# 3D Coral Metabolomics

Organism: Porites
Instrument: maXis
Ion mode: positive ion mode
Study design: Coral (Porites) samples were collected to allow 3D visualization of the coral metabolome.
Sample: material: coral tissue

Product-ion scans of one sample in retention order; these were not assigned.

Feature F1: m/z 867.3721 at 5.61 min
mz 153.0393 abund 95 | mz 183.0559 abund 75 | mz 234.8633 abund 64 | mz 265.1309 abund 64 | mz 337.1100 abund 83 | mz 363.6951 abund 81 | mz 402.7892 abund 64 | mz 415.1952 abund 81 |
mz 416.2044 abund 81 | mz 427.3537 abund 99 | mz 432.2373 abund 80 | mz 437.1877 abund 166 | mz 437.3356 abund 80 | mz 439.2000 abund 92 | mz 443.8867 abund 64 | mz 453.1658 abund 999 |
mz 454.1682 abund 318 | mz 455.1682 abund 177 | mz 455.2839 abund 67 | mz 480.8669 abund 78 | mz 543.1314 abund 69 | mz 568.2942 abund 69 | mz 597.1996 abund 88 | mz 609.2000 abund 78 |
mz 666.6893 abund 64 | mz 676.8235 abund 83 | mz 678.0135 abund 69 | mz 696.7336 abund 86 | mz 706.6279 abund 67 | mz 707.1035 abund 70 | mz 710.9199 abund 83 | mz 787.2156 abund 95 |
mz 798.0730 abund 72 | mz 805.1138 abund 72 | mz 846.4048 abund 66 | mz 858.3894 abund 74

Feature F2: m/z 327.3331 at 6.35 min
mz 81.0545 abund 66 | mz 100.0718 abund 93 | mz 149.0835 abund 51 | mz 158.9812 abund 85 | mz 164.0748 abund 62 | mz 167.0856 abund 90 | mz 191.0904 abund 68 | mz 270.1263 abund 71 |
mz 270.1524 abund 65 | mz 273.0321 abund 82 | mz 310.1045 abund 69 | mz 310.2620 abund 34 | mz 310.3052 abund 999 | mz 310.7209 abund 40 | mz 311.3125 abund 432 | mz 312.3212 abund 57 |
mz 312.7180 abund 57 | mz 314.3512 abund 54 | mz 325.1500 abund 44

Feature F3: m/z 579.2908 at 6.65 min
mz 137.1237 abund 67 | mz 147.0925 abund 85 | mz 150.0245 abund 60 | mz 167.0626 abund 44 | mz 213.9343 abund 41 | mz 219.9012 abund 44 | mz 224.0864 abund 54 | mz 226.0159 abund 88 |
mz 256.8043 abund 55 | mz 264.9370 abund 54 | mz 270.3290 abund 67 | mz 275.1122 abund 76 | mz 301.0387 abund 55 | mz 301.1376 abund 999 | mz 301.1966 abund 78 | mz 302.1434 abund 177 |
mz 303.1459 abund 148 | mz 319.1241 abund 44 | mz 319.1525 abund 44 | mz 323.1353 abund 54 | mz 333.0878 abund 85 | mz 337.0972 abund 59 | mz 339.8298 abund 45 | mz 343.1802 abund 62 |
mz 344.9021 abund 51 | mz 365.1527 abund 77 | mz 368.8276 abund 58 | mz 376.7920 abund 56 | mz 419.1829 abund 84 | mz 436.9995 abund 58 | mz 450.6685 abund 44 | mz 452.1298 abund 56 |
mz 455.1147 abund 70 | mz 473.0399 abund 63 | mz 485.2758 abund 44 | mz 503.3382 abund 49

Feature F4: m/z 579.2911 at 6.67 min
mz 117.0516 abund 80 | mz 120.0714 abund 125 | mz 133.1330 abund 158 | mz 149.0063 abund 85 | mz 151.0224 abund 143 | mz 161.1245 abund 107 | mz 176.9806 abund 100 | mz 191.9879 abund 94 |
mz 196.8609 abund 129 | mz 233.0397 abund 100 | mz 240.1335 abund 105 | mz 243.0256 abund 138 | mz 280.1509 abund 105 | mz 281.0533 abund 87 | mz 285.1306 abund 123 | mz 291.1403 abund 114 |
mz 299.2967 abund 87 | mz 301.1370 abund 999 | mz 302.1417 abund 194 | mz 302.3065 abund 94 | mz 303.1367 abund 116 | mz 309.1049 abund 82 | mz 313.1163 abund 107 | mz 317.1321 abund 98 |
mz 319.1448 abund 118 | mz 324.7783 abund 158 | mz 337.0919 abund 165 | mz 371.1725 abund 118 | mz 415.0995 abund 105 | mz 419.1798 abund 105 | mz 472.1724 abund 82 | mz 477.0401 abund 109 |
mz 485.0580 abund 127 | mz 487.0521 abund 87 | mz 528.4735 abund 98 | mz 531.2739 abund 132

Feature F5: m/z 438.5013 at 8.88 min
mz 80.9293 abund 64 | mz 140.0398 abund 68 | mz 145.0047 abund 47 | mz 149.0690 abund 58 | mz 163.1416 abund 69 | mz 164.9086 abund 47 | mz 169.0290 abund 58 | mz 171.9388 abund 50 |
mz 184.8816 abund 70 | mz 186.2220 abund 54 | mz 188.9995 abund 55 | mz 197.9917 abund 57 | mz 208.0351 abund 48 | mz 209.0370 abund 69 | mz 210.0931 abund 54 | mz 212.2222 abund 49 |
mz 214.2470 abund 62 | mz 215.0814 abund 60 | mz 223.0816 abund 57 | mz 242.2884 abund 61 | mz 242.8422 abund 53 | mz 251.1651 abund 44 | mz 265.1442 abund 81 | mz 268.9776 abund 57 |
mz 270.3225 abund 54 | mz 272.1396 abund 56 | mz 281.1660 abund 44 | mz 313.3864 abund 77 | mz 322.0819 abund 57 | mz 340.2147 abund 68 | mz 372.3752 abund 47 | mz 381.4483 abund 72 |
mz 386.6764 abund 45 | mz 404.4190 abund 47 | mz 434.1202 abund 70 | mz 438.4995 abund 999

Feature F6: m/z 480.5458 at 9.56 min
mz 111.0327 abund 166 | mz 135.1104 abund 211 | mz 145.1340 abund 257 | mz 167.0882 abund 124 | mz 184.8836 abund 229 | mz 196.1859 abund 106 | mz 214.2337 abund 100 | mz 224.0148 abund 172 |
mz 228.2178 abund 196 | mz 231.2006 abund 139 | mz 238.2422 abund 163 | mz 239.0804 abund 238 | mz 242.2785 abund 130 | mz 251.0862 abund 124 | mz 253.0936 abund 133 | mz 255.0741 abund 142 |
mz 255.9129 abund 187 | mz 256.2533 abund 163 | mz 257.2631 abund 130 | mz 262.0102 abund 142 | mz 279.1860 abund 106 | mz 280.1434 abund 184 | mz 284.3314 abund 106 | mz 318.1268 abund 148 |
mz 322.7921 abund 103 | mz 326.7507 abund 193 | mz 337.0985 abund 281 | mz 337.1671 abund 154 | mz 338.1126 abund 118 | mz 339.1411 abund 148 | mz 363.1458 abund 154 | mz 365.1069 abund 163 |
mz 366.1218 abund 160 | mz 410.1758 abund 205 | mz 450.2084 abund 121 | mz 480.5404 abund 999

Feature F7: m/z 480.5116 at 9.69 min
mz 102.0763 abund 50 | mz 104.0787 abund 45 | mz 116.0936 abund 44 | mz 123.0672 abund 81 | mz 125.0623 abund 45 | mz 155.1787 abund 52 | mz 166.1512 abund 47 | mz 177.0458 abund 44 |
mz 181.0706 abund 45 | mz 184.8810 abund 44 | mz 186.8840 abund 54 | mz 213.0013 abund 48 | mz 217.0796 abund 47 | mz 219.0758 abund 62 | mz 220.9749 abund 44 | mz 228.2264 abund 81 |
mz 229.2316 abund 64 | mz 236.8656 abund 47 | mz 241.1931 abund 53 | mz 242.2810 abund 53 | mz 256.2145 abund 50 | mz 256.2574 abund 192 | mz 257.2573 abund 62 | mz 260.9520 abund 45 |
mz 272.1092 abund 53 | mz 277.1230 abund 45 | mz 277.8383 abund 65 | mz 284.2870 abund 53 | mz 312.3263 abund 50 | mz 335.9153 abund 47 | mz 337.0981 abund 110 | mz 350.7625 abund 48 |
mz 351.1945 abund 45 | mz 381.8821 abund 54 | mz 414.2228 abund 58 | mz 480.5130 abund 999

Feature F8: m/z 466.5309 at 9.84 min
mz 101.0547 abund 117 | mz 133.0937 abund 97 | mz 138.8917 abund 99 | mz 147.0105 abund 114 | mz 163.0908 abund 88 | mz 165.9160 abund 106 | mz 171.0015 abund 89 | mz 184.8790 abund 78 |
mz 193.9868 abund 112 | mz 195.1293 abund 71 | mz 200.8721 abund 95 | mz 207.1871 abund 45 | mz 209.1088 abund 99 | mz 220.1105 abund 88 | mz 226.0547 abund 91 | mz 231.0979 abund 149 |
mz 235.1499 abund 138 | mz 242.2699 abund 106 | mz 243.2791 abund 91 | mz 329.1628 abund 104 | mz 339.1814 abund 67 | mz 344.9980 abund 76 | mz 348.1696 abund 116 | mz 352.1013 abund 93 |
mz 375.9819 abund 65 | mz 402.9331 abund 82 | mz 403.3322 abund 48 | mz 407.0777 abund 99 | mz 425.2115 abund 73 | mz 426.1918 abund 71 | mz 435.2723 abund 80 | mz 461.6561 abund 50 |
mz 464.2951 abund 97 | mz 466.5324 abund 999

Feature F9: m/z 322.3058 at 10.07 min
mz 97.0425 abund 112 | mz 98.0361 abund 103 | mz 110.0463 abund 240 | mz 116.0429 abund 55 | mz 124.0713 abund 93 | mz 126.0835 abund 88 | mz 136.0878 abund 112 | mz 138.0827 abund 67 |
mz 140.8979 abund 101 | mz 169.0683 abund 65 | mz 169.1070 abund 95 | mz 171.0645 abund 114 | mz 173.0699 abund 109 | mz 178.0614 abund 105 | mz 189.1094 abund 74 | mz 194.1453 abund 118 |
mz 195.1494 abund 107 | mz 199.0876 abund 128 | mz 206.8904 abund 124 | mz 212.0983 abund 80 | mz 214.0983 abund 55 | mz 215.1229 abund 76 | mz 225.0344 abund 80 | mz 227.1327 abund 78 |
mz 230.1386 abund 95 | mz 236.1028 abund 95 | mz 238.1017 abund 114 | mz 240.1306 abund 103 | mz 246.0941 abund 55 | mz 262.1238 abund 86 | mz 274.0491 abund 71 | mz 279.1471 abund 103 |
mz 282.1477 abund 109 | mz 320.1685 abund 69 | mz 322.3082 abund 999

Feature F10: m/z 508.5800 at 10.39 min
mz 103.9915 abund 138 | mz 112.0740 abund 187 | mz 118.9775 abund 124 | mz 168.0530 abund 135 | mz 183.0853 abund 131 | mz 184.8703 abund 126 | mz 196.8739 abund 152 | mz 198.8509 abund 135 |
mz 202.8488 abund 142 | mz 208.8928 abund 135 | mz 211.0417 abund 142 | mz 218.1237 abund 149 | mz 233.0234 abund 215 | mz 237.1382 abund 152 | mz 243.2073 abund 131 | mz 254.2361 abund 163 |
mz 256.8115 abund 243 | mz 284.0359 abund 161 | mz 298.1374 abund 133 | mz 300.0643 abund 142 | mz 312.2501 abund 149 | mz 327.1851 abund 159 | mz 344.9677 abund 138 | mz 365.1598 abund 131 |
mz 378.9125 abund 131 | mz 383.0175 abund 163 | mz 389.1264 abund 128 | mz 389.1774 abund 138 | mz 408.1725 abund 128 | mz 448.1979 abund 131 | mz 475.8663 abund 154 | mz 494.5684 abund 376 |
mz 495.5675 abund 322 | mz 496.5581 abund 126 | mz 499.1757 abund 126 | mz 508.5762 abund 999

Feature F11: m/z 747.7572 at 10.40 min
mz 80.9434 abund 200 | mz 151.1366 abund 155 | mz 162.0031 abund 153 | mz 191.0653 abund 135 | mz 238.8556 abund 142 | mz 254.2963 abund 140 | mz 254.8212 abund 187 | mz 256.8134 abund 198 |
mz 257.0235 abund 129 | mz 265.8335 abund 129 | mz 314.7749 abund 316 | mz 316.7726 abund 168 | mz 367.7838 abund 204 | mz 369.7819 abund 451 | mz 370.7367 abund 370 | mz 371.7689 abund 228 |
mz 372.7344 abund 593 | mz 374.7340 abund 526 | mz 376.7308 abund 320 | mz 388.7500 abund 135 | mz 419.8537 abund 146 | mz 422.7870 abund 142 | mz 424.7760 abund 320 | mz 425.7381 abund 507 |
mz 427.7380 abund 432 | mz 428.6955 abund 627 | mz 429.7378 abund 234 | mz 430.6995 abund 999 | mz 432.6906 abund 385 | mz 432.7799 abund 140 | mz 470.2542 abund 138 | mz 478.7359 abund 236 |
mz 480.7392 abund 239 | mz 481.6969 abund 191 | mz 483.6882 abund 434 | mz 486.6671 abund 170

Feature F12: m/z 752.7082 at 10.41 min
mz 124.0772 abund 180 | mz 168.1251 abund 153 | mz 196.8579 abund 153 | mz 254.8192 abund 248 | mz 256.8174 abund 190 | mz 266.1771 abund 155 | mz 294.1724 abund 150 | mz 314.7718 abund 150 |
mz 316.7683 abund 145 | mz 343.1683 abund 165 | mz 355.9006 abund 143 | mz 371.7990 abund 150 | mz 372.7389 abund 566 | mz 374.7261 abund 501 | mz 376.7303 abund 275 | mz 383.7609 abund 138 |
mz 428.6946 abund 258 | mz 429.7303 abund 223 | mz 430.6971 abund 999 | mz 432.6886 abund 941 | mz 434.6848 abund 551 | mz 446.7616 abund 148 | mz 478.7543 abund 190 | mz 480.7093 abund 225 |
mz 481.7166 abund 150 | mz 483.7050 abund 396 | mz 484.7327 abund 190 | mz 485.6964 abund 516 | mz 486.6583 abund 350 | mz 487.0278 abund 160 | mz 488.6553 abund 743 | mz 491.7905 abund 158 |
mz 494.5540 abund 148 | mz 533.3444 abund 140 | mz 543.6728 abund 158 | mz 749.5222 abund 168

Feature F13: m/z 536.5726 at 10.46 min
mz 80.9398 abund 114 | mz 113.0528 abund 108 | mz 131.0645 abund 142 | mz 145.0786 abund 110 | mz 169.0389 abund 100 | mz 169.1165 abund 132 | mz 193.0766 abund 104 | mz 195.9935 abund 104 |
mz 208.9359 abund 146 | mz 225.1614 abund 110 | mz 230.0048 abund 116 | mz 232.1261 abund 128 | mz 259.1249 abund 124 | mz 270.9073 abund 142 | mz 281.2921 abund 118 | mz 282.2745 abund 256 |
mz 283.2788 abund 136 | mz 284.2889 abund 156 | mz 293.2117 abund 142 | mz 296.0849 abund 95 | mz 296.3381 abund 104 | mz 299.0510 abund 93 | mz 299.3064 abund 114 | mz 300.0489 abund 89 |
mz 300.0764 abund 126 | mz 300.1385 abund 100 | mz 305.1252 abund 126 | mz 316.1438 abund 93 | mz 345.1783 abund 102 | mz 354.9788 abund 93 | mz 415.0408 abund 104 | mz 422.3870 abund 104 |
mz 499.2891 abund 95 | mz 519.4978 abund 99 | mz 534.4147 abund 91 | mz 536.5718 abund 999

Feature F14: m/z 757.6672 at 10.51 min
mz 88.1019 abund 176 | mz 130.0109 abund 143 | mz 194.1004 abund 165 | mz 233.0088 abund 176 | mz 251.8727 abund 139 | mz 256.8172 abund 193 | mz 257.0975 abund 174 | mz 258.8952 abund 172 |
mz 278.8308 abund 146 | mz 312.7792 abund 268 | mz 314.7675 abund 169 | mz 314.7922 abund 162 | mz 322.7744 abund 141 | mz 372.7385 abund 263 | mz 374.7393 abund 249 | mz 376.7281 abund 237 |
mz 399.2109 abund 146 | mz 401.2113 abund 141 | mz 428.6985 abund 160 | mz 430.6879 abund 280 | mz 432.6938 abund 331 | mz 434.6855 abund 508 | mz 436.6760 abund 339 | mz 486.6625 abund 472 |
mz 487.6979 abund 221 | mz 487.7560 abund 153 | mz 488.6515 abund 999 | mz 489.6773 abund 209 | mz 490.6539 abund 867 | mz 492.6529 abund 519 | mz 504.3109 abund 155 | mz 544.6205 abund 294 |
mz 546.6185 abund 663 | mz 546.6772 abund 190 | mz 548.6135 abund 200 | mz 598.6585 abund 176

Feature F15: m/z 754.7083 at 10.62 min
mz 80.9345 abund 252 | mz 138.8946 abund 107 | mz 162.0898 abund 102 | mz 196.8552 abund 96 | mz 218.8209 abund 99 | mz 254.8185 abund 185 | mz 258.8121 abund 133 | mz 261.1596 abund 113 |
mz 316.7748 abund 173 | mz 350.2208 abund 100 | mz 370.7418 abund 227 | mz 372.7342 abund 270 | mz 374.7292 abund 153 | mz 376.7323 abund 255 | mz 378.7197 abund 321 | mz 380.7892 abund 119 |
mz 381.7518 abund 136 | mz 425.3394 abund 111 | mz 426.4184 abund 105 | mz 428.6984 abund 171 | mz 428.7877 abund 100 | mz 429.7329 abund 134 | mz 430.6962 abund 794 | mz 432.6935 abund 999 |
mz 432.7517 abund 130 | mz 434.6872 abund 872 | mz 483.7032 abund 262 | mz 485.6978 abund 216 | mz 486.6587 abund 432 | mz 487.6902 abund 175 | mz 488.6565 abund 846 | mz 489.6951 abund 114 |
mz 490.6533 abund 715 | mz 541.6595 abund 136 | mz 544.6130 abund 113 | mz 546.6108 abund 184

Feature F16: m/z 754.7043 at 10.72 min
mz 189.0504 abund 124 | mz 215.1241 abund 122 | mz 241.7703 abund 145 | mz 254.8154 abund 288 | mz 256.8125 abund 314 | mz 258.8092 abund 291 | mz 285.8372 abund 133 | mz 369.6623 abund 116 |
mz 372.7377 abund 298 | mz 374.7272 abund 465 | mz 376.7263 abund 255 | mz 394.2280 abund 122 | mz 425.8329 abund 118 | mz 427.7418 abund 141 | mz 428.6899 abund 371 | mz 430.6946 abund 430 |
mz 431.7246 abund 204 | mz 432.6930 abund 612 | mz 434.6802 abund 365 | mz 436.6843 abund 151 | mz 438.9984 abund 128 | mz 482.7372 abund 130 | mz 483.7138 abund 141 | mz 485.6956 abund 196 |
mz 486.6567 abund 608 | mz 487.6799 abund 271 | mz 488.6530 abund 999 | mz 489.6873 abund 173 | mz 494.5746 abund 128 | mz 515.6613 abund 122 | mz 539.6556 abund 175 | mz 541.6782 abund 124 |
mz 542.6707 abund 151 | mz 543.6464 abund 149 | mz 544.6127 abund 143 | mz 584.1242 abund 124

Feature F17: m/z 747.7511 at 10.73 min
mz 96.9134 abund 171 | mz 150.0309 abund 179 | mz 256.8129 abund 228 | mz 310.9859 abund 149 | mz 312.7760 abund 169 | mz 313.1632 abund 152 | mz 314.7728 abund 287 | mz 318.0048 abund 174 |
mz 360.1614 abund 152 | mz 367.7884 abund 367 | mz 369.7736 abund 455 | mz 369.8343 abund 171 | mz 370.7413 abund 375 | mz 371.7789 abund 159 | mz 372.7363 abund 999 | mz 372.7863 abund 164 |
mz 374.7319 abund 713 | mz 376.7342 abund 313 | mz 378.7722 abund 159 | mz 384.1806 abund 152 | mz 422.7865 abund 164 | mz 423.7445 abund 409 | mz 425.7422 abund 470 | mz 427.7301 abund 766 |
mz 428.6938 abund 708 | mz 428.7367 abund 294 | mz 429.7255 abund 252 | mz 430.6911 abund 458 | mz 432.6923 abund 419 | mz 478.7370 abund 181 | mz 480.7451 abund 284 | mz 481.7088 abund 149 |
mz 483.6897 abund 260 | mz 486.6537 abund 242 | mz 556.4410 abund 164 | mz 571.3716 abund 174

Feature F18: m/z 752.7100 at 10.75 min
mz 186.9827 abund 145 | mz 196.8573 abund 315 | mz 243.8690 abund 166 | mz 254.8257 abund 162 | mz 256.8136 abund 147 | mz 296.3186 abund 142 | mz 314.7679 abund 174 | mz 358.3025 abund 130 |
mz 369.7853 abund 132 | mz 370.7387 abund 349 | mz 372.7390 abund 366 | mz 374.7340 abund 347 | mz 376.7337 abund 459 | mz 421.7433 abund 138 | mz 427.7378 abund 400 | mz 428.7004 abund 395 |
mz 429.7420 abund 338 | mz 430.6963 abund 827 | mz 431.7357 abund 259 | mz 432.6940 abund 999 | mz 432.7408 abund 140 | mz 434.6919 abund 436 | mz 436.6818 abund 162 | mz 475.4605 abund 136 |
mz 482.7316 abund 251 | mz 483.6962 abund 285 | mz 484.7289 abund 200 | mz 485.6932 abund 230 | mz 486.1396 abund 149 | mz 486.6554 abund 570 | mz 487.6950 abund 189 | mz 488.6598 abund 604 |
mz 489.6982 abund 138 | mz 490.6700 abund 236 | mz 541.6542 abund 138 | mz 541.6810 abund 149

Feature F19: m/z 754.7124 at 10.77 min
mz 187.1024 abund 152 | mz 200.8640 abund 135 | mz 201.0472 abund 103 | mz 208.8822 abund 105 | mz 219.1328 abund 131 | mz 254.8130 abund 190 | mz 256.8225 abund 338 | mz 256.8780 abund 123 |
mz 302.3340 abund 125 | mz 312.7858 abund 139 | mz 314.7774 abund 184 | mz 316.7816 abund 109 | mz 370.7374 abund 267 | mz 371.7354 abund 139 | mz 372.7339 abund 259 | mz 373.8426 abund 103 |
mz 374.7332 abund 273 | mz 376.7319 abund 152 | mz 430.6954 abund 851 | mz 432.6941 abund 999 | mz 434.6915 abund 330 | mz 435.4702 abund 105 | mz 436.6962 abund 121 | mz 485.7010 abund 170 |
mz 486.6560 abund 204 | mz 487.7048 abund 208 | mz 488.6572 abund 259 | mz 489.6893 abund 204 | mz 490.6524 abund 716 | mz 492.6556 abund 231 | mz 537.7491 abund 105 | mz 541.6501 abund 196 |
mz 542.0726 abund 131 | mz 544.6124 abund 174 | mz 546.6295 abund 237 | mz 587.5347 abund 115

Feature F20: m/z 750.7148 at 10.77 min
mz 86.1128 abund 127 | mz 137.1240 abund 129 | mz 155.1076 abund 158 | mz 196.8607 abund 177 | mz 203.0195 abund 131 | mz 206.1302 abund 134 | mz 211.0686 abund 134 | mz 211.1350 abund 158 |
mz 254.8209 abund 361 | mz 256.8187 abund 248 | mz 370.7455 abund 342 | mz 372.7374 abund 379 | mz 372.9783 abund 129 | mz 374.7324 abund 440 | mz 376.7293 abund 342 | mz 401.1960 abund 151 |
mz 425.7327 abund 180 | mz 427.7354 abund 263 | mz 428.6998 abund 337 | mz 429.7325 abund 434 | mz 430.6980 abund 999 | mz 431.7239 abund 129 | mz 431.7336 abund 219 | mz 432.6945 abund 907 |
mz 434.6909 abund 206 | mz 454.9204 abund 131 | mz 478.7444 abund 188 | mz 481.6895 abund 206 | mz 482.7404 abund 215 | mz 483.6945 abund 285 | mz 485.6948 abund 545 | mz 486.6637 abund 368 |
mz 487.6958 abund 223 | mz 488.6593 abund 300 | mz 539.6633 abund 195 | mz 540.6976 abund 134

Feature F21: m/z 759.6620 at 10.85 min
mz 95.0466 abund 193 | mz 134.0883 abund 229 | mz 138.9100 abund 154 | mz 177.1040 abund 165 | mz 196.8584 abund 273 | mz 198.8760 abund 184 | mz 225.0449 abund 179 | mz 236.0158 abund 206 |
mz 254.8177 abund 388 | mz 256.8160 abund 167 | mz 258.8041 abund 179 | mz 276.9344 abund 181 | mz 312.7733 abund 260 | mz 312.7781 abund 248 | mz 314.7687 abund 279 | mz 351.2169 abund 184 |
mz 361.8277 abund 159 | mz 372.7343 abund 246 | mz 388.7003 abund 176 | mz 390.7054 abund 176 | mz 428.6930 abund 193 | mz 430.6911 abund 491 | mz 432.6923 abund 346 | mz 434.6822 abund 421 |
mz 485.6986 abund 246 | mz 486.6754 abund 407 | mz 488.6520 abund 413 | mz 494.6533 abund 424 | mz 501.5988 abund 201 | mz 544.6146 abund 215 | mz 545.6417 abund 257 | mz 546.6136 abund 695 |
mz 548.6041 abund 999 | mz 548.6492 abund 251 | mz 552.6160 abund 162 | mz 602.5669 abund 190

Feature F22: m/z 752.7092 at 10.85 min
mz 147.0053 abund 106 | mz 196.8529 abund 164 | mz 206.8891 abund 116 | mz 211.0300 abund 186 | mz 211.0907 abund 116 | mz 254.8151 abund 340 | mz 256.8122 abund 139 | mz 256.8212 abund 200 |
mz 258.8160 abund 180 | mz 260.7978 abund 159 | mz 277.2786 abund 118 | mz 312.7840 abund 159 | mz 367.7811 abund 111 | mz 372.7372 abund 127 | mz 374.7326 abund 364 | mz 376.7297 abund 262 |
mz 376.8062 abund 108 | mz 381.7733 abund 149 | mz 383.7451 abund 103 | mz 385.7727 abund 115 | mz 425.7348 abund 137 | mz 427.7392 abund 137 | mz 428.6959 abund 323 | mz 429.7297 abund 272 |
mz 430.6919 abund 999 | mz 432.6916 abund 626 | mz 434.6865 abund 378 | mz 436.7197 abund 139 | mz 477.3154 abund 103 | mz 483.6999 abund 130 | mz 484.7219 abund 207 | mz 485.6963 abund 542 |
mz 486.6515 abund 327 | mz 487.7046 abund 163 | mz 488.6566 abund 575 | mz 539.6507 abund 123

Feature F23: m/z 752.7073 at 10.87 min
mz 121.0505 abund 159 | mz 196.8481 abund 210 | mz 225.0145 abund 145 | mz 233.0188 abund 138 | mz 240.0514 abund 149 | mz 256.8116 abund 310 | mz 266.8448 abund 166 | mz 370.7350 abund 166 |
mz 372.7323 abund 226 | mz 373.7706 abund 257 | mz 373.7975 abund 138 | mz 374.7318 abund 527 | mz 376.7296 abund 203 | mz 378.7280 abund 147 | mz 426.8429 abund 152 | mz 427.7381 abund 208 |
mz 428.6999 abund 383 | mz 429.7346 abund 294 | mz 430.6951 abund 999 | mz 431.7189 abund 180 | mz 432.6904 abund 983 | mz 434.6855 abund 483 | mz 436.2492 abund 138 | mz 463.2267 abund 147 |
mz 477.7789 abund 159 | mz 483.6879 abund 215 | mz 485.6927 abund 500 | mz 486.6528 abund 567 | mz 487.6795 abund 427 | mz 487.6913 abund 145 | mz 490.6533 abund 754 | mz 490.7050 abund 142 |
mz 510.5636 abund 135 | mz 520.8652 abund 135 | mz 538.7182 abund 163 | mz 608.0789 abund 161

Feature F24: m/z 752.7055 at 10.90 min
mz 124.8958 abund 67 | mz 193.0932 abund 65 | mz 231.1156 abund 69 | mz 233.0204 abund 69 | mz 251.1236 abund 88 | mz 254.8215 abund 183 | mz 256.8147 abund 74 | mz 275.8705 abund 73 |
mz 314.7697 abund 87 | mz 320.7590 abund 76 | mz 370.7442 abund 94 | mz 371.7800 abund 78 | mz 372.7378 abund 145 | mz 374.7319 abund 146 | mz 375.8425 abund 78 | mz 376.7288 abund 147 |
mz 378.7283 abund 66 | mz 426.7904 abund 72 | mz 427.7401 abund 68 | mz 428.7006 abund 340 | mz 430.6942 abund 685 | mz 431.7273 abund 115 | mz 432.6933 abund 999 | mz 434.6853 abund 253 |
mz 480.7425 abund 102 | mz 483.6922 abund 97 | mz 484.7494 abund 84 | mz 485.6983 abund 274 | mz 486.6555 abund 165 | mz 487.7119 abund 66 | mz 488.6523 abund 244 | mz 488.8158 abund 68 |
mz 490.6571 abund 140 | mz 543.6634 abund 69 | mz 546.6063 abund 69 | mz 610.9964 abund 67

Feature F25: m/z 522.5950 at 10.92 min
mz 80.9363 abund 89 | mz 85.0879 abund 70 | mz 99.1055 abund 62 | mz 127.1343 abund 63 | mz 138.8914 abund 58 | mz 147.0073 abund 71 | mz 147.0417 abund 71 | mz 167.9758 abund 96 |
mz 168.0248 abund 74 | mz 174.0093 abund 114 | mz 200.8524 abund 60 | mz 233.0206 abund 84 | mz 239.7661 abund 75 | mz 242.2659 abund 76 | mz 243.1176 abund 75 | mz 246.0743 abund 67 |
mz 252.1202 abund 68 | mz 254.0620 abund 76 | mz 270.3107 abund 67 | mz 287.0191 abund 58 | mz 298.3376 abund 139 | mz 299.3484 abund 67 | mz 321.0512 abund 68 | mz 352.1046 abund 67 |
mz 355.9910 abund 70 | mz 393.7677 abund 55 | mz 403.0284 abund 64 | mz 405.1783 abund 72 | mz 445.3788 abund 67 | mz 446.8526 abund 62 | mz 463.2115 abund 79 | mz 466.5461 abund 52 |
mz 503.4043 abund 76 | mz 506.5402 abund 59 | mz 519.3849 abund 71 | mz 522.5974 abund 999

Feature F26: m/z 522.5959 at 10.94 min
mz 80.9328 abund 97 | mz 125.0826 abund 63 | mz 140.8999 abund 68 | mz 147.0032 abund 83 | mz 147.9980 abund 73 | mz 183.0667 abund 81 | mz 198.8568 abund 91 | mz 204.0485 abund 59 |
mz 225.0752 abund 59 | mz 233.0141 abund 85 | mz 233.0693 abund 64 | mz 242.2784 abund 69 | mz 242.8450 abund 79 | mz 243.2789 abund 57 | mz 254.8232 abund 59 | mz 258.9493 abund 71 |
mz 263.1182 abund 56 | mz 263.1795 abund 59 | mz 270.3047 abund 91 | mz 271.3266 abund 64 | mz 275.0460 abund 63 | mz 298.3605 abund 60 | mz 318.9746 abund 64 | mz 325.1714 abund 123 |
mz 337.1122 abund 56 | mz 337.1888 abund 69 | mz 340.2291 abund 56 | mz 355.0728 abund 72 | mz 382.0771 abund 64 | mz 391.2749 abund 56 | mz 397.2073 abund 65 | mz 449.0617 abund 73 |
mz 454.2284 abund 92 | mz 472.0499 abund 88 | mz 520.5709 abund 128 | mz 522.5974 abund 999

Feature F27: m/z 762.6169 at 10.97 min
mz 190.8926 abund 143 | mz 196.8622 abund 273 | mz 209.1001 abund 139 | mz 254.8177 abund 301 | mz 256.8176 abund 503 | mz 257.0974 abund 143 | mz 258.8074 abund 190 | mz 260.8146 abund 132 |
mz 312.7849 abund 212 | mz 314.7775 abund 129 | mz 364.8083 abund 139 | mz 370.7395 abund 132 | mz 372.7424 abund 336 | mz 375.1691 abund 139 | mz 376.7252 abund 157 | mz 376.7659 abund 146 |
mz 387.2081 abund 165 | mz 388.7056 abund 146 | mz 388.8723 abund 132 | mz 408.9409 abund 160 | mz 428.6971 abund 261 | mz 430.7066 abund 355 | mz 432.6856 abund 771 | mz 434.6880 abund 331 |
mz 436.3637 abund 136 | mz 436.6919 abund 188 | mz 486.6585 abund 336 | mz 488.6559 abund 322 | mz 544.6240 abund 193 | mz 546.6104 abund 362 | mz 548.6072 abund 999 | mz 550.5967 abund 611 |
mz 552.6107 abund 188 | mz 604.5699 abund 301 | mz 608.5491 abund 146 | mz 743.0505 abund 129

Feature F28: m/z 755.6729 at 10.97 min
mz 177.1203 abund 118 | mz 180.8812 abund 102 | mz 210.8198 abund 107 | mz 217.0743 abund 106 | mz 254.8219 abund 129 | mz 256.8188 abund 299 | mz 258.8096 abund 156 | mz 260.1152 abund 118 |
mz 277.2297 abund 104 | mz 296.1642 abund 107 | mz 312.7741 abund 134 | mz 314.7794 abund 104 | mz 370.7367 abund 163 | mz 372.7394 abund 150 | mz 374.7329 abund 181 | mz 378.7221 abund 161 |
mz 378.9558 abund 115 | mz 405.8754 abund 122 | mz 428.0858 abund 106 | mz 428.7005 abund 249 | mz 430.6949 abund 474 | mz 432.6925 abund 999 | mz 434.6895 abund 693 | mz 436.6898 abund 177 |
mz 454.2583 abund 113 | mz 462.4252 abund 106 | mz 482.7361 abund 115 | mz 485.6928 abund 222 | mz 486.6574 abund 476 | mz 487.6879 abund 202 | mz 488.5040 abund 161 | mz 488.6505 abund 659 |
mz 490.6561 abund 660 | mz 519.0051 abund 109 | mz 544.6152 abund 131 | mz 546.6054 abund 120

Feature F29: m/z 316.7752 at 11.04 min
mz 82.9316 abund 999 | mz 99.0288 abund 442 | mz 102.0770 abund 538 | mz 109.0561 abund 490 | mz 119.0737 abund 577 | mz 125.0833 abund 327 | mz 140.0615 abund 413 | mz 140.8980 abund 307 |
mz 141.0397 abund 624 | mz 149.0429 abund 451 | mz 158.9870 abund 307 | mz 171.0699 abund 490 | mz 181.1468 abund 307 | mz 193.1552 abund 730 | mz 194.0874 abund 423 | mz 198.8597 abund 941 |
mz 202.9917 abund 403 | mz 213.1130 abund 384 | mz 218.1016 abund 519 | mz 219.1510 abund 298 | mz 226.2111 abund 375 | mz 229.0364 abund 327 | mz 234.1430 abund 586 | mz 237.1030 abund 451 |
mz 251.1598 abund 471 | mz 256.1495 abund 509 | mz 257.0316 abund 365 | mz 257.1431 abund 538 | mz 278.1366 abund 509 | mz 286.1558 abund 384 | mz 300.1266 abund 442 | mz 303.1337 abund 442 |
mz 314.1941 abund 336 | mz 314.8181 abund 461 | mz 315.1992 abund 336 | mz 315.2415 abund 461

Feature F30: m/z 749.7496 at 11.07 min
mz 147.0089 abund 114 | mz 169.0246 abund 95 | mz 173.1461 abund 105 | mz 196.8608 abund 105 | mz 198.8612 abund 107 | mz 244.1618 abund 115 | mz 256.8200 abund 293 | mz 268.3240 abund 99 |
mz 302.8053 abund 99 | mz 314.7746 abund 216 | mz 316.8038 abund 168 | mz 316.8727 abund 107 | mz 340.1519 abund 105 | mz 370.7399 abund 198 | mz 371.7843 abund 133 | mz 372.7393 abund 489 |
mz 372.9296 abund 102 | mz 374.7363 abund 606 | mz 375.8529 abund 109 | mz 376.7358 abund 115 | mz 378.7247 abund 145 | mz 387.7815 abund 104 | mz 424.7870 abund 143 | mz 425.7414 abund 196 |
mz 427.7410 abund 285 | mz 428.7036 abund 316 | mz 429.7343 abund 206 | mz 430.6959 abund 999 | mz 432.6947 abund 563 | mz 481.7060 abund 158 | mz 482.7402 abund 163 | mz 483.6909 abund 202 |
mz 485.7018 abund 316 | mz 486.6581 abund 255 | mz 488.6560 abund 130 | mz 511.5533 abund 102

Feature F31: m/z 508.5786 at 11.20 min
mz 82.9248 abund 125 | mz 104.9874 abund 131 | mz 138.9010 abund 118 | mz 146.0452 abund 102 | mz 147.0054 abund 148 | mz 151.0510 abund 152 | mz 157.0741 abund 127 | mz 167.0340 abund 131 |
mz 179.0912 abund 102 | mz 198.8594 abund 106 | mz 200.8519 abund 99 | mz 210.0696 abund 148 | mz 228.2354 abund 129 | mz 229.2185 abund 108 | mz 240.9494 abund 104 | mz 243.8526 abund 134 |
mz 248.1554 abund 127 | mz 254.2742 abund 102 | mz 255.0549 abund 118 | mz 255.1086 abund 104 | mz 256.2651 abund 106 | mz 282.2731 abund 111 | mz 284.2907 abund 111 | mz 285.3340 abund 127 |
mz 316.7945 abund 157 | mz 330.1981 abund 150 | mz 388.7775 abund 102 | mz 391.1446 abund 136 | mz 418.2301 abund 111 | mz 426.1582 abund 111 | mz 434.2932 abund 104 | mz 437.9215 abund 157 |
mz 447.2347 abund 122 | mz 450.2076 abund 111 | mz 506.5040 abund 120 | mz 508.5794 abund 999

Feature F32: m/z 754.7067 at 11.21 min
mz 73.0139 abund 76 | mz 138.8984 abund 79 | mz 200.8463 abund 71 | mz 254.8177 abund 129 | mz 256.8132 abund 143 | mz 258.8068 abund 105 | mz 272.7985 abund 75 | mz 279.9001 abund 107 |
mz 283.0117 abund 70 | mz 283.8317 abund 84 | mz 292.1201 abund 71 | mz 312.7821 abund 97 | mz 314.7985 abund 137 | mz 372.7363 abund 115 | mz 374.7340 abund 140 | mz 377.8337 abund 114 |
mz 382.8123 abund 79 | mz 427.7421 abund 132 | mz 428.6984 abund 171 | mz 429.7325 abund 97 | mz 430.6956 abund 508 | mz 431.7353 abund 71 | mz 432.6936 abund 999 | mz 434.6873 abund 517 |
mz 436.6934 abund 94 | mz 483.7003 abund 111 | mz 485.6932 abund 127 | mz 486.6583 abund 268 | mz 487.6875 abund 87 | mz 488.6525 abund 451 | mz 489.6893 abund 140 | mz 492.6539 abund 98 |
mz 519.2396 abund 84 | mz 543.6553 abund 76 | mz 544.6093 abund 133 | mz 546.6118 abund 174

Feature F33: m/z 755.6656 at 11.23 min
mz 80.9345 abund 147 | mz 82.9285 abund 127 | mz 94.0165 abund 134 | mz 156.9122 abund 136 | mz 169.0234 abund 134 | mz 196.8624 abund 167 | mz 198.8543 abund 147 | mz 234.2115 abund 123 |
mz 236.9148 abund 172 | mz 254.8182 abund 261 | mz 256.8163 abund 140 | mz 318.7577 abund 127 | mz 330.7547 abund 163 | mz 370.7407 abund 156 | mz 372.7305 abund 194 | mz 374.7315 abund 136 |
mz 376.7291 abund 167 | mz 378.7315 abund 154 | mz 383.7533 abund 230 | mz 383.8857 abund 123 | mz 407.2535 abund 129 | mz 428.6931 abund 277 | mz 430.6960 abund 640 | mz 432.6911 abund 796 |
mz 434.6869 abund 319 | mz 436.6874 abund 292 | mz 485.6878 abund 165 | mz 486.6501 abund 227 | mz 487.6954 abund 176 | mz 488.6538 abund 999 | mz 488.7450 abund 147 | mz 489.6887 abund 165 |
mz 490.7553 abund 129 | mz 544.6038 abund 181 | mz 546.6122 abund 207 | mz 548.6037 abund 156

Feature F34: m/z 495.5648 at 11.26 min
mz 102.0786 abund 345 | mz 117.0599 abund 157 | mz 128.0620 abund 151 | mz 139.8446 abund 177 | mz 140.8904 abund 177 | mz 166.0912 abund 290 | mz 170.9600 abund 157 | mz 176.0584 abund 134 |
mz 204.0629 abund 151 | mz 205.0552 abund 151 | mz 209.1146 abund 136 | mz 236.9796 abund 142 | mz 238.0335 abund 154 | mz 242.2431 abund 177 | mz 243.2406 abund 276 | mz 245.1276 abund 125 |
mz 256.2534 abund 125 | mz 256.2789 abund 128 | mz 260.8051 abund 136 | mz 270.2747 abund 302 | mz 270.3168 abund 299 | mz 271.2483 abund 145 | mz 271.2843 abund 128 | mz 286.9926 abund 145 |
mz 323.1817 abund 151 | mz 343.0292 abund 163 | mz 365.1527 abund 151 | mz 380.1643 abund 145 | mz 413.3426 abund 218 | mz 415.2686 abund 131 | mz 437.1989 abund 142 | mz 450.4955 abund 128 |
mz 451.3313 abund 186 | mz 493.1248 abund 192 | mz 493.8924 abund 131 | mz 495.5690 abund 999

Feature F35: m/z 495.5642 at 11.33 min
mz 88.0626 abund 357 | mz 140.8877 abund 183 | mz 158.9634 abund 214 | mz 168.0272 abund 321 | mz 168.1097 abund 245 | mz 173.0768 abund 317 | mz 193.0655 abund 192 | mz 198.8453 abund 196 |
mz 210.8944 abund 178 | mz 213.0043 abund 259 | mz 215.9973 abund 232 | mz 225.1674 abund 259 | mz 233.0173 abund 259 | mz 242.2781 abund 192 | mz 249.1271 abund 201 | mz 254.8118 abund 178 |
mz 256.2569 abund 223 | mz 265.2439 abund 227 | mz 284.2973 abund 219 | mz 285.1292 abund 254 | mz 336.1306 abund 232 | mz 337.1007 abund 183 | mz 355.3758 abund 245 | mz 364.8860 abund 227 |
mz 372.1211 abund 227 | mz 379.1098 abund 290 | mz 379.1718 abund 183 | mz 382.1232 abund 250 | mz 385.1329 abund 227 | mz 399.0988 abund 227 | mz 413.1920 abund 277 | mz 436.2050 abund 272 |
mz 451.4738 abund 201 | mz 490.1432 abund 227 | mz 493.5113 abund 210 | mz 495.5659 abund 999

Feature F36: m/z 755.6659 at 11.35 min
mz 140.8972 abund 227 | mz 183.9499 abund 116 | mz 196.8613 abund 144 | mz 225.0393 abund 116 | mz 251.1331 abund 122 | mz 254.8189 abund 241 | mz 254.8516 abund 162 | mz 256.8126 abund 157 |
mz 270.8125 abund 122 | mz 314.7778 abund 123 | mz 316.7685 abund 118 | mz 370.7384 abund 142 | mz 372.7325 abund 273 | mz 374.7354 abund 157 | mz 376.9534 abund 120 | mz 428.6992 abund 252 |
mz 430.6902 abund 570 | mz 431.7405 abund 151 | mz 432.6913 abund 512 | mz 432.7413 abund 118 | mz 434.6880 abund 699 | mz 436.6822 abund 330 | mz 483.6995 abund 153 | mz 484.7341 abund 186 |
mz 485.6938 abund 212 | mz 486.6518 abund 201 | mz 487.6886 abund 138 | mz 488.6524 abund 999 | mz 489.6727 abund 155 | mz 490.6505 abund 717 | mz 539.6713 abund 166 | mz 544.6123 abund 221 |
mz 546.6031 abund 498 | mz 546.6329 abund 170 | mz 607.0427 abund 123 | mz 649.6152 abund 133

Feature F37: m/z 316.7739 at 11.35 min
mz 82.0635 abund 491 | mz 82.9264 abund 451 | mz 119.0644 abund 435 | mz 137.0746 abund 491 | mz 138.8971 abund 483 | mz 148.0753 abund 322 | mz 149.0529 abund 644 | mz 150.0607 abund 314 |
mz 155.0526 abund 346 | mz 161.1239 abund 338 | mz 173.0978 abund 459 | mz 179.0887 abund 395 | mz 180.1277 abund 588 | mz 183.1069 abund 370 | mz 191.1081 abund 612 | mz 198.0026 abund 338 |
mz 198.8595 abund 322 | mz 200.0864 abund 427 | mz 200.8482 abund 330 | mz 213.1089 abund 427 | mz 214.1375 abund 475 | mz 219.0997 abund 290 | mz 226.2487 abund 588 | mz 231.1127 abund 362 |
mz 237.1077 abund 298 | mz 238.0975 abund 370 | mz 256.1166 abund 354 | mz 259.1603 abund 540 | mz 261.1129 abund 435 | mz 272.1456 abund 435 | mz 277.1764 abund 419 | mz 298.1135 abund 330 |
mz 306.2863 abund 387 | mz 313.2487 abund 250 | mz 315.1543 abund 532 | mz 315.1772 abund 999

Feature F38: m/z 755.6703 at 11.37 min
mz 80.9344 abund 113 | mz 82.9284 abund 138 | mz 196.8535 abund 256 | mz 219.9300 abund 118 | mz 224.8839 abund 113 | mz 256.8115 abund 191 | mz 258.8137 abund 214 | mz 262.9403 abund 125 |
mz 314.7877 abund 118 | mz 328.7328 abund 125 | mz 332.7385 abund 131 | mz 370.7425 abund 185 | mz 372.7350 abund 154 | mz 374.7369 abund 351 | mz 427.7406 abund 138 | mz 430.6942 abund 888 |
mz 431.4350 abund 140 | mz 431.7213 abund 118 | mz 432.6893 abund 665 | mz 433.7198 abund 122 | mz 434.6895 abund 452 | mz 436.6874 abund 178 | mz 485.6934 abund 176 | mz 486.5714 abund 136 |
mz 486.6633 abund 311 | mz 487.6948 abund 283 | mz 488.6560 abund 999 | mz 489.6856 abund 138 | mz 490.6897 abund 216 | mz 498.9621 abund 122 | mz 539.6901 abund 125 | mz 543.6535 abund 136 |
mz 544.6164 abund 214 | mz 546.6139 abund 280 | mz 548.6105 abund 136 | mz 638.8925 abund 118

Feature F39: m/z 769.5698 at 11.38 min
mz 197.0719 abund 172 | mz 237.1441 abund 159 | mz 256.2081 abund 157 | mz 258.8164 abund 209 | mz 299.2434 abund 157 | mz 316.7686 abund 140 | mz 372.7193 abund 212 | mz 374.7346 abund 157 |
mz 415.3078 abund 140 | mz 430.7292 abund 147 | mz 432.6921 abund 277 | mz 436.6951 abund 137 | mz 446.8686 abund 177 | mz 447.7978 abund 145 | mz 452.8134 abund 217 | mz 473.7780 abund 145 |
mz 488.6538 abund 411 | mz 490.6516 abund 271 | mz 501.6648 abund 145 | mz 546.6140 abund 329 | mz 548.6075 abund 257 | mz 550.5972 abund 371 | mz 552.6065 abund 207 | mz 554.6088 abund 242 |
mz 556.8367 abund 155 | mz 557.6337 abund 164 | mz 559.7841 abund 147 | mz 606.5686 abund 999 | mz 608.5640 abund 401 | mz 610.5596 abund 379 | mz 610.6568 abund 155 | mz 612.5579 abund 209 |
mz 662.5341 abund 339 | mz 664.5227 abund 600 | mz 666.5137 abund 177 | mz 689.4944 abund 142

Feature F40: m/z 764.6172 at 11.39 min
mz 101.0545 abund 180 | mz 138.8961 abund 122 | mz 196.8544 abund 138 | mz 245.1425 abund 116 | mz 254.8162 abund 646 | mz 256.8111 abund 261 | mz 258.8119 abund 134 | mz 291.7766 abund 124 |
mz 312.7693 abund 160 | mz 314.7745 abund 126 | mz 370.7450 abund 333 | mz 372.7328 abund 383 | mz 374.7338 abund 293 | mz 383.9323 abund 122 | mz 387.1642 abund 126 | mz 395.8331 abund 136 |
mz 398.3525 abund 152 | mz 430.6912 abund 154 | mz 430.7377 abund 118 | mz 432.6901 abund 357 | mz 434.6866 abund 325 | mz 436.6809 abund 136 | mz 446.7079 abund 161 | mz 488.6558 abund 221 |
mz 490.6516 abund 323 | mz 544.6152 abund 197 | mz 546.6104 abund 281 | mz 548.6084 abund 999 | mz 549.6523 abund 124 | mz 550.6056 abund 379 | mz 552.5997 abund 357 | mz 604.5734 abund 227 |
mz 606.5694 abund 158 | mz 606.6456 abund 130 | mz 608.5583 abund 134 | mz 660.5433 abund 138
